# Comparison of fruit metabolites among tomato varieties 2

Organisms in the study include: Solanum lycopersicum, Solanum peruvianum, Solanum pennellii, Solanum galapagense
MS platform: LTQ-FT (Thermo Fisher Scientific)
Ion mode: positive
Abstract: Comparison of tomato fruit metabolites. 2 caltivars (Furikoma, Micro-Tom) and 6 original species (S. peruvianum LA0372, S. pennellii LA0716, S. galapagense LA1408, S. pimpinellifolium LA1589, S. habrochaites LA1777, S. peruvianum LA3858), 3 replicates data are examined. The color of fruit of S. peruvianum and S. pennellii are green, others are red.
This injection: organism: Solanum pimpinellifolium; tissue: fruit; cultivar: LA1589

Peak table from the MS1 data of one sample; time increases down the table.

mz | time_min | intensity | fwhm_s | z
148.042 | 7.55 | 1.9e4 | 10 | -
287.221 | 7.55 | 7.2e3 | 67 | -
818.409 | 7.58 | 1.8e4 | 47 | -
540.610 | 7.60 | 2.1e4 | 46 | 3
612.206 | 7.63 | 7.3e3 | 25 | -
381.035 | 7.66 | 1.8e4 | 83 | -
150.058 | 7.68 | 5.0e4 | 11 | -
191.085 | 7.68 | 2.1e4 | 14 | -
1139.644 | 7.68 | 6.6e3 | 17 | -
309.997 | 7.71 | 1.2e4 | 22 | -
810.372 | 7.73 | 1.4e4 | 62 | -
610.210 | 7.76 | 8.6e3 | 38 | -
191.085 | 7.79 | 2.0e4 | 16 | -
398.256 | 7.79 | 1.1e4 | 13 | -
541.280 | 7.81 | 9.7e3 | 14 | -
379.032 | 7.81 | 5.4e3 | 29 | -
811.374 | 7.81 | 5.3e3 | 21 | -
150.058 | 7.84 | 4.8e4 | 11 | -
266.232 | 7.84 | 2.2e4 | 80 | -
294.263 | 7.89 | 3.0e4 | 25 | -
198.185 | 7.89 | 1.5e4 | 33 | -
1140.648 | 7.89 | 4.7e3 | 8 | -
1101.656 | 7.95 | 6.0e3 | 19 | -
143.118 | 7.95 | 5.7e3 | 16 | -
811.915 | 7.97 | 2.6e4 | 79 | -
195.087 | 7.97 | 1.6e4 | 25 | -
252.217 | 7.97 | 1.1e4 | 55 | -
1119.721 | 7.97 | 9.4e3 | 38 | -
277.103 | 8.03 | 1.6e4 | 8 | -
810.431 | 8.03 | 8.0e3 | 11 | 2
609.289 | 8.05 | 2.3e4 | 46 | -
540.611 | 8.08 | 1.9e4 | 21 | -
309.997 | 8.08 | 1.3e4 | 60 | -
294.263 | 8.10 | 2.6e4 | 8 | -
325.112 | 8.10 | 1.3e4 | 39 | -
268.104 | 8.10 | 8.3e3 | 13 | -
168.065 | 8.10 | 7.4e3 | 12 | -
249.206 | 8.13 | 4.3e4 | 27 | -
159.113 | 8.16 | 2.4e4 | 13 | -
177.039 | 8.16 | 1.0e4 | 22 | -
249.203 | 8.16 | 3.9e3 | 12 | -
379.038 | 8.19 | 4.5e4 | 105 | -
195.087 | 8.19 | 1.5e4 | 15 | -
382.029 | 8.19 | 1.1e4 | 39 | -
218.066 | 8.22 | 1.6e4 | 26 | -
366.285 | 8.22 | 1.3e4 | 24 | -
361.053 | 8.22 | 1.0e4 | 30 | -
230.990 | 8.24 | 4.9e4 | 10 | -
308.091 | 8.24 | 4.1e4 | 24 | -
294.264 | 8.24 | 2.4e4 | 22 | 1
159.113 | 8.27 | 2.2e4 | 15 | -
163.060 | 8.27 | 9.6e3 | 43 | -
230.990 | 8.30 | 7.1e4 | 8 | -
342.085 | 8.30 | 1.5e4 | 12 | -
500.117 | 8.30 | 7.4e3 | 10 | -
210.061 | 8.33 | 4.5e4 | 8 | -
249.206 | 8.33 | 4.3e4 | 10 | -
234.061 | 8.33 | 4.0e4 | 10 | -
310.113 | 8.33 | 3.1e4 | 19 | -
340.123 | 8.33 | 2.1e4 | 25 | -
193.034 | 8.33 | 1.9e4 | 7 | -
207.159 | 8.33 | 1.2e4 | 17 | -
906.928 | 8.36 | 2.6e4 | 113 | -
385.060 | 8.36 | 1.8e4 | 10 | -
195.088 | 8.36 | 1.5e4 | 10 | -
376.029 | 8.36 | 1.1e4 | 32 | -
305.086 | 8.36 | 9.5e3 | 30 | -
423.018 | 8.38 | 4.9e4 | 9 | -
409.019 | 8.38 | 3.9e4 | 13 | -
907.429 | 8.38 | 1.2e4 | 41 | -
427.030 | 8.38 | 7.0e3 | 14 | -
143.118 | 8.41 | 8.8e3 | 67 | -
238.092 | 8.41 | 8.6e3 | 7 | -
277.103 | 8.44 | 2.3e4 | 32 | -
437.972 | 8.44 | 1.1e4 | 65 | -
619.044 | 8.44 | 6.4e3 | 29 | -
609.241 | 8.44 | 4.7e3 | 17 | -
193.034 | 8.47 | 4.0e4 | 9 | -
195.088 | 8.47 | 1.8e4 | 9 | -
198.185 | 8.47 | 1.5e4 | 48 | -
224.186 | 8.47 | 6.7e3 | 9 | -
342.085 | 8.50 | 1.6e4 | 12 | -
256.043 | 8.50 | 1.2e4 | 14 | -
1002.941 | 8.50 | 9.6e3 | 38 | -
168.065 | 8.50 | 9.0e3 | 12 | -
230.990 | 8.53 | 8.7e4 | 16 | -
1101.691 | 8.53 | 5.3e4 | 310 | -
596.050 | 8.53 | 7.5e3 | 29 | -
379.043 | 8.53 | 4.2e3 | 19 | -
423.017 | 8.56 | 6.3e4 | 16 | -
193.034 | 8.56 | 5.1e4 | 10 | -
1101.661 | 8.56 | 1.1e4 | 79 | -
403.090 | 8.56 | 6.6e3 | 17 | -
409.019 | 8.59 | 4.0e4 | 17 | -
1002.439 | 8.59 | 1.3e4 | 34 | -
394.322 | 8.59 | 8.9e3 | 14 | -
500.040 | 8.59 | 6.0e3 | 48 | -
500.048 | 8.62 | 3.2e4 | 55 | 2
404.034 | 8.62 | 2.6e4 | 21 | -
218.066 | 8.62 | 2.1e4 | 17 | -
